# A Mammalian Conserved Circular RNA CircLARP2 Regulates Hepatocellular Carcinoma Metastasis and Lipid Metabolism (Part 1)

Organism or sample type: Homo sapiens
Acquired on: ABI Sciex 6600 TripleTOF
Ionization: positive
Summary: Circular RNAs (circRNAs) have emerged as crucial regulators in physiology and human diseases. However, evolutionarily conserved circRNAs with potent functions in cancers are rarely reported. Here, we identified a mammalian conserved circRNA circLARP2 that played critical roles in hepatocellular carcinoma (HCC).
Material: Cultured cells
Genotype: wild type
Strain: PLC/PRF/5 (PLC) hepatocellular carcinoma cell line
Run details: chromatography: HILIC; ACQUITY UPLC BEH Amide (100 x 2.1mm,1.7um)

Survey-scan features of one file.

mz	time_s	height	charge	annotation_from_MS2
268.103	48	2.5e8	1	C10H13N5O4 [M+H]+
204.123	50	3.5e7	1	C9H18NO4+
218.211	54	9.6e7	1	C12H28NO2+
262.237	54	3.5e7	1	C14H32NO3+
246.242	59	3.1e8	1	C14H32NO2+
290.268	59	7.6e7	1
226.146	61	5.5e7	-
227.154	61	5.0e7	1
376.258	61	5.0e7	1
461.229	63	3.8e7	1
225.138	65	3.0e8	1	C15H17N2+
362.325	65	1.5e8	1
274.273	67	2.7e9	1
318.299	67	7.9e8	1
256.263	67	6.2e7	1
445.255	68	4.7e7	1
230.247	70	6.5e7	-
290.268	71	4.9e7	1	C16H36NO3+
288.289	73	9.3e7	1
390.356	79	5.3e7	1
346.330	80	2.9e8	1
302.304	81	9.9e8	1
372.310	84	4.0e7	1
258.279	86	3.1e7	1
568.338	87	6.4e7	1	LPC 22:6, C30H50NO7P [M+H]+
445.255	87	3.6e7	1	C24H38NaO6+
398.325	87	3.1e7	1	CAR 16:1, C23H43NO4 [M+H]+
494.323	90	5.7e7	1
316.320	92	3.3e7	1
282.278	104	4.9e7	1
374.362	105	1.2e8	1
330.336	108	4.0e8	1
429.260	108	2.5e8	1
452.336	108	2.2e8	1	C26H46NO5+
407.278	108	5.4e7	1
450.320	108	4.2e7	1	C26H44NO5+
445.234	108	3.6e7	1
485.289	111	6.2e7	1	C29H41O6+
530.346	112	1.3e8	1	C31H48NO6+
400.341	112	1.2e8	1	CAR 16:0, C23H45NO4 [M+H]+
400.377	112	4.8e7	1	C24H50NO3+
496.339	113	1.7e8	1	LPC 16:0, C24H50NO7P [M+H]+
356.351	115	1.4e8	1
426.357	117	7.0e7	1	CAR 18:1, C25H47NO4 [M+H]+
522.354	120	2.9e8	1	LPC 18:1, C26H52NO7P [M+H]+
450.320	120	1.0e8	1	C26H44NO5+
427.244	120	3.0e7	-
480.344	128	3.1e7	1	C24H51NO6P+
280.263	133	3.7e7	1	C18H34NO+
402.393	149	3.2e7	1
358.367	153	1.2e8	1
524.370	161	4.1e7	1	LPC 18:0, C26H54NO7P [M+H]+
256.263	168	3.9e7	1
282.278	178	3.0e8	1	C18H36NO+
563.550	178	3.7e7	1	C36H71N2O2+
413.265	282	2.5e8	1
391.283	282	1.3e8	1
436.341	282	8.9e7	1
803.541	282	4.7e7	1
454.292	285	4.1e7	1
360.323	373	4.8e7	1
338.341	374	2.5e8	1	C22H44NO+
675.674	374	5.1e7	1	C44H87N2O2+
1356.797	457	4.0e7	1	C65H118N3O26+
1378.779	457	2.9e7	1
675.541	468	5.3e8	1	C37H75N2O6P [M+H]+
697.523	468	1.1e8	1
778.536	472	1.7e8	1	C44H76NO8P [M+H]+
678.505	476	6.8e8	1	C36H72NO8P [M+H]+
700.487	476	8.4e7	1
804.551	481	2.2e8	1	C46H78NO8P [M+H]+
723.539	481	1.2e8	1	C39H77N2NaO6P+
701.557	482	8.0e8	1	C39H77N2O6P [M+H]+
704.520	487	1.7e9	1	C38H75NO8P+
512.502	487	3.4e8	1	C32H66NO3+
726.502	487	1.0e8	1
754.536	492	1.8e8	1
599.502	492	1.1e8	1
575.502	492	3.7e7	1
730.536	498	1.7e9	1	C40H77NO8P+
394.346	498	1.9e8	1
728.521	498	4.0e7	1	C40H75NO8P+
625.517	499	2.4e8	1	C41H69O4+
830.567	499	4.8e7	-
902.573	499	4.1e7	1	PI 38:5, C47H81O13P [M+NH4]+
677.557	501	6.7e7	1	C37H77N2O6P [M+H]+
885.546	501	3.3e7	1	C47H81O13P [M+H]+
780.551	501	3.5e8	1	C44H78NO8P [M+H]+
762.505	501	5.6e7	1	C43H73NO8P+
692.521	501	5.2e7	1	C37H75NO8P+
752.518	505	7.6e7	1	C40H76NO8P [M+Na]+
808.569	507	4.8e7	1
689.557	511	6.7e8	1
792.552	511	8.5e7	1	C45H79NO8P+
711.539	512	7.6e7	1
756.551	513	6.3e8	1
778.534	513	3.5e7	1
692.520	516	3.4e8	1	C37H75NO8P+
818.567	518	6.4e7	1	C47H80NO8P [M+H]+
1249.737	518	5.2e7	1
